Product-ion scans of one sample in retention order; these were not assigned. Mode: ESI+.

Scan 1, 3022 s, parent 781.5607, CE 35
500.331 1000
502.395 964
520.399 736
518.270 414
501.496 208
559.304 173
722.412 163
318.232 130
478.397 130
597.389 123
503.437 120
721.723 93
680.242 87
335.339 49
543.300 48
643.453 48
444.297 45
366.085 44
406.284 43
562.671 37
738.963 36
668.287 33
519.251 32
425.414 32
300.133 31
443.260 30
762.580 30

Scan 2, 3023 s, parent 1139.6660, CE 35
1081.582 1000
1121.614 392
1082.660 86
1010.596 49

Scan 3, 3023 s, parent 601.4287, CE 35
583.399 1000
509.453 432
221.196 351
491.323 262
582.686 216
508.838 151
565.532 131
393.359 131
435.381 88
209.139 72
425.286 65
287.214 63
301.239 52
237.215 46
375.389 46
283.291 45
181.162 44
343.300 43
225.183 42
527.394 42
399.479 42
357.307 39
385.306 39
443.268 39
261.203 38
427.347 38
300.284 37
392.303 37
547.428 36
235.240 35
259.231 35
203.163 34
367.146 32
453.514 31
286.323 31
442.357 30

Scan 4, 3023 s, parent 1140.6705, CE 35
1082.611 1000
1081.589 701
1122.632 390
1121.694 290
1083.643 57
1010.612 40
1011.603 40
1112.670 32

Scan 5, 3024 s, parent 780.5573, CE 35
502.494 1000
518.322 869
520.460 734
500.517 603
640.479 407
721.408 359
762.736 344
668.907 230
597.293 211
667.833 193
349.032 190
283.068 179
663.546 175
431.337 161
575.447 155
359.130 132
587.413 119
764.125 116
269.006 104
333.375 103
505.203 94
736.216 90
447.757 85
452.547 81
735.440 77
621.667 72
720.322 70
719.369 55
763.440 54
226.080 52
375.173 46

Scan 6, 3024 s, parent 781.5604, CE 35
500.379 1000
502.430 354
518.297 352
597.360 315
520.231 187
721.324 150
519.146 126
598.655 119
643.493 101
500.997 85
569.131 74
341.093 74
501.784 68
617.113 58
503.367 54
764.012 46
394.427 41
430.448 41
765.064 40
747.461 38
362.080 35
697.333 35

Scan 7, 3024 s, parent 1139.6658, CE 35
1081.561 1000
1121.563 382
1082.606 96
1010.553 45
1122.652 33

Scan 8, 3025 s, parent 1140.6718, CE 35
1081.667 1000
1082.621 713
1121.587 347
1122.638 297
1010.638 40
1083.637 37

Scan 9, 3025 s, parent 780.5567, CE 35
502.412 1000
503.719 319
520.260 312
763.988 282
284.710 219
518.766 194
720.511 190
432.810 166
742.970 164
518.117 151
500.473 146
734.726 138
765.482 136
478.145 132
721.202 123
249.238 122
697.255 120
425.296 116
319.236 85
572.522 84
327.011 73
329.154 62
597.667 61

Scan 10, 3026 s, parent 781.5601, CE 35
502.463 1000
520.163 819
721.211 614
597.489 531
521.162 467
598.591 428
501.742 423
680.728 305
518.497 301
722.191 239
277.274 195
317.242 169
735.202 145
613.575 145
500.552 139
647.400 114
335.758 93
334.162 92
750.635 78
632.836 75
723.174 70
440.959 61
281.926 56

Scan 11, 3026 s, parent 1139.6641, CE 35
1081.595 1000
1121.627 402
1082.577 99
1010.557 49
1053.558 40
1122.693 37

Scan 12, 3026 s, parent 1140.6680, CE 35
1082.631 1000
1081.650 672
1122.641 398
1121.629 276
1083.627 47
1011.673 42
1010.566 34
1112.715 31

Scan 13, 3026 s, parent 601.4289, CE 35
583.401 1000
509.467 518
491.354 314
221.111 293
582.650 188
393.306 150
565.489 125
301.278 96
375.313 87
207.256 68
286.234 60
508.409 58
203.225 56
377.336 54
367.413 53
247.123 53
425.257 52
222.217 50
287.313 47
319.242 47
209.146 43
365.235 42
420.383 40
223.268 40
300.136 39
275.310 39
435.348 38
403.307 38
392.217 37
391.353 36
285.297 35
299.260 34
191.189 32
366.346 32
261.137 32
249.252 31

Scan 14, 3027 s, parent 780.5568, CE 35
518.426 1000
500.571 790
502.445 686
499.970 560
459.351 494
520.358 431
721.369 355
582.163 351
446.270 263
597.491 250
265.106 229
354.920 225
744.560 219
504.664 212
618.012 209
575.204 193
506.865 184
511.518 174
436.152 167
641.402 149
444.781 118
283.218 117
747.256 110
667.525 109
372.191 91
252.087 74
373.094 74
748.714 60

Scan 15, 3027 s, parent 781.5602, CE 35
502.317 1000
500.300 850
520.422 793
518.248 490
721.419 364
597.412 214
503.382 213
676.737 101
598.707 97
710.295 85
403.215 83
638.615 61
442.449 59
443.988 57
493.445 57
617.417 55
763.254 54
722.297 51
373.462 47
583.585 33

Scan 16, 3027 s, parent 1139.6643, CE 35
1081.586 1000
1121.636 401
1082.624 110
1010.525 55
1122.704 32

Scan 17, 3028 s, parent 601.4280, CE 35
583.372 1000
509.399 526
221.155 393
491.312 292
393.384 161
582.469 141
565.421 111
508.469 104
301.176 98
209.246 79
375.412 72
287.255 71
391.289 71
207.146 69
421.387 58
377.337 51
247.253 50
367.348 50
398.783 50
222.201 48
435.386 48
425.266 47
223.205 45
547.322 41
275.185 38
203.257 37
527.441 36
237.275 35
263.204 35
417.356 35
181.233 34
286.249 34
385.339 33
233.165 33
197.131 32
259.209 31

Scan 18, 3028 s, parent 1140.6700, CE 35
1081.617 1000
1082.651 940
1122.657 417
1121.682 388
1083.688 58
1011.576 43
1054.678 36
1010.536 34
1053.579 33

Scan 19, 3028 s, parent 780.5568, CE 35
518.458 1000
520.337 700
502.431 515
744.132 201
721.555 192
375.042 168
761.570 161
506.753 138
597.822 129
744.843 128
637.788 116
431.995 113
455.377 112
483.342 108
504.829 105
343.862 103
499.919 86
298.957 68
500.546 60
605.746 34

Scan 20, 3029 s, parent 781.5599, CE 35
502.383 1000
500.395 604
520.318 595
518.193 433
598.444 310
721.475 223
587.405 160
503.001 146
521.307 139
763.650 118
745.371 111
702.522 99
692.925 97
289.090 78
358.127 62
519.243 61
299.901 56
545.561 54
645.540 50
722.103 48
501.273 45
737.313 35
346.215 34
717.674 32

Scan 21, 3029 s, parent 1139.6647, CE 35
1081.619 1000
1121.597 384
1082.705 103
1010.622 39
1122.695 36
1053.613 31

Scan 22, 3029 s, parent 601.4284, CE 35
583.454 1000
509.314 557
221.088 435
491.404 307
582.609 221
565.389 150
508.469 141
393.392 140
209.206 80
203.196 61
301.294 57
223.168 55
247.195 55
287.307 53
222.165 51
387.145 47
286.141 46
300.245 46
435.371 45
547.481 44
207.045 43
299.333 41
195.145 41
427.386 40
377.306 40
391.193 40
430.256 38
421.175 37
283.252 35
371.319 35
181.128 34
425.451 32
356.758 32
275.165 32
277.262 32

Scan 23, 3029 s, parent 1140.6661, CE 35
1082.618 1000
1081.612 774
1122.629 397
1121.577 283
1083.577 46
1011.503 39
1010.566 35

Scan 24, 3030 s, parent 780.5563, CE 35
502.490 1000
520.516 862
518.240 769
505.937 448
721.748 417
597.632 390
540.461 313
281.312 304
500.430 244
327.980 238
503.818 212
625.581 193
372.961 161
541.521 153
371.107 140
449.091 128
712.936 115
617.819 113
762.305 108
459.366 69
763.488 62
446.790 54
299.136 53
677.362 49

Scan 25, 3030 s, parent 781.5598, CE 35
520.275 1000
500.499 564
502.409 412
724.889 244
503.473 204
501.378 180
597.453 165
519.103 160
655.599 158
721.371 135
518.352 131
531.413 128
732.771 126
492.507 92
252.904 79
268.794 77
765.420 73
437.313 67
721.995 65
508.376 62
521.219 61
761.912 60
442.858 50
772.228 50
487.084 43
564.319 43
576.013 41
525.254 38
446.518 38
327.227 36

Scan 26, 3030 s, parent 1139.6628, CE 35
1081.552 1000
1121.600 410
1082.600 90
1122.649 39
1010.630 38

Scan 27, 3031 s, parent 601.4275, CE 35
583.295 1000
509.240 520
221.200 305
491.368 218
565.423 97
393.401 92
301.294 62
287.289 53
209.161 49
435.243 48
392.468 46
222.262 46
203.062 44
375.376 43
247.234 41
390.820 37
286.177 36
249.069 35
399.264 33
299.297 32
443.413 32
421.359 31
367.335 30

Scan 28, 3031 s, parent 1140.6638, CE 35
1081.580 1000
1082.611 920
1121.628 382
1122.595 359
1083.650 38
1011.590 35
1010.641 35
1053.600 34

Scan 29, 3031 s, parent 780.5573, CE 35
502.360 1000
520.426 453
500.586 391
744.743 243
503.840 208
735.780 158
717.690 139
721.486 139
518.269 121
446.672 120
345.058 120
763.819 112
681.482 110
652.082 109
293.909 97
505.855 92
432.904 92
568.417 88
667.725 86
439.794 78
357.346 74
444.990 65
609.341 60
340.327 60
507.258 50
748.022 49
597.654 47
649.495 39
430.168 31

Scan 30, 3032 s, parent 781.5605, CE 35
520.230 1000
500.222 749
502.457 541
518.314 397
501.399 274
503.508 268
597.466 237
722.387 226
429.352 156
559.528 132
762.698 127
763.685 114
668.499 87
445.703 86
643.171 84
295.033 79
593.342 70
370.782 70
723.332 62
582.062 60
594.697 60
551.506 48
598.244 45
484.110 45
658.430 38
633.433 36

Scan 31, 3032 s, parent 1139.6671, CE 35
1081.628 1000
1121.587 402
1082.649 70
1010.621 36
1053.560 36
1122.703 31

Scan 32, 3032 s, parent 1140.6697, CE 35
1082.625 1000
1081.644 514
1122.655 439
1121.641 188
1083.644 58
1011.638 43
1054.587 36

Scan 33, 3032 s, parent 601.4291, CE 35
583.384 1000
509.508 342
221.093 322
491.485 188
582.503 128
508.900 126
393.399 117
565.350 115
209.153 81
222.150 66
286.180 65
287.216 58
375.425 56
490.860 53
247.232 48
391.149 46
301.204 46
377.196 44
300.253 42
235.229 41
435.363 40
203.155 37
327.339 36
237.162 36
442.116 36
213.008 35
195.101 35
299.248 33
225.186 33
283.254 32
181.075 32
421.326 32

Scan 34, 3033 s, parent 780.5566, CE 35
502.332 1000
520.323 880
500.195 774
721.389 537
328.119 298
764.443 274
507.027 250
430.800 245
463.356 244
597.693 208
518.283 207
463.958 196
282.107 178
744.670 172
268.905 155
283.123 147
449.188 142
254.158 112
650.369 112
446.734 95

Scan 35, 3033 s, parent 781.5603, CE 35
502.371 1000
518.458 993
500.338 686
520.350 545
389.237 290
501.554 226
691.585 216
575.726 160
674.481 149
597.638 140
585.446 131
521.434 120
764.821 116
763.306 112
416.304 111
736.269 102
528.656 99
722.003 99
749.290 92
519.159 87
447.904 84
441.917 75
529.563 75
690.468 61
443.257 61
576.585 55
376.438 52
639.540 52
598.808 40

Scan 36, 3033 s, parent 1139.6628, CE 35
1081.625 1000
1121.595 403
1082.585 86
1010.638 46
1122.691 34
1053.553 33

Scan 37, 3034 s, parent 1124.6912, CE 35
1066.624 1000
1065.609 809
1106.702 242
1105.653 182
995.626 82
994.612 58
1067.661 56
1038.650 44
1096.654 39

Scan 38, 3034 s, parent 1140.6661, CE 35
1082.606 1000
1081.603 895
1122.599 404
1121.629 347
1083.587 48
1011.619 40
1010.531 37
1054.651 34

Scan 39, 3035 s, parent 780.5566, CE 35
502.325 1000
728.102 677
744.150 655
721.257 553
518.476 538
597.300 489
520.211 467
584.384 420
437.140 353
507.121 318
396.101 298
361.720 263
722.784 257
372.725 250
357.048 231
586.784 230
374.074 224
328.985 219
267.159 214
598.976 205
481.391 182
281.031 174
332.118 154
432.736 142
505.878 141
275.110 134
298.979 93
284.127 93
416.013 86
428.409 86
488.451 86
500.317 80
394.134 79
447.004 66
323.794 66

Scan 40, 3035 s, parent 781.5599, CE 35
500.392 1000
521.273 838
501.208 582
518.309 536
745.518 536
520.371 341
482.310 331
502.136 278
481.232 271
722.025 249
693.307 195
597.479 186
502.811 169
735.281 158
553.465 148
358.269 136
722.780 129
712.459 125
503.554 115
401.468 73
395.219 69
732.241 50
598.762 45
724.064 45

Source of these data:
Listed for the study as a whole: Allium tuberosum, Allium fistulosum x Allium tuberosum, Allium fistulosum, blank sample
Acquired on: LTQ-FT (Thermo Fisher Scientific)
Sample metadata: tissue: leaf; cultivar: Nakamidori; organism: Allium fistulosum x Allium tuberosum
Project: Comaparaive metabolite analysis of three Allium species
Repository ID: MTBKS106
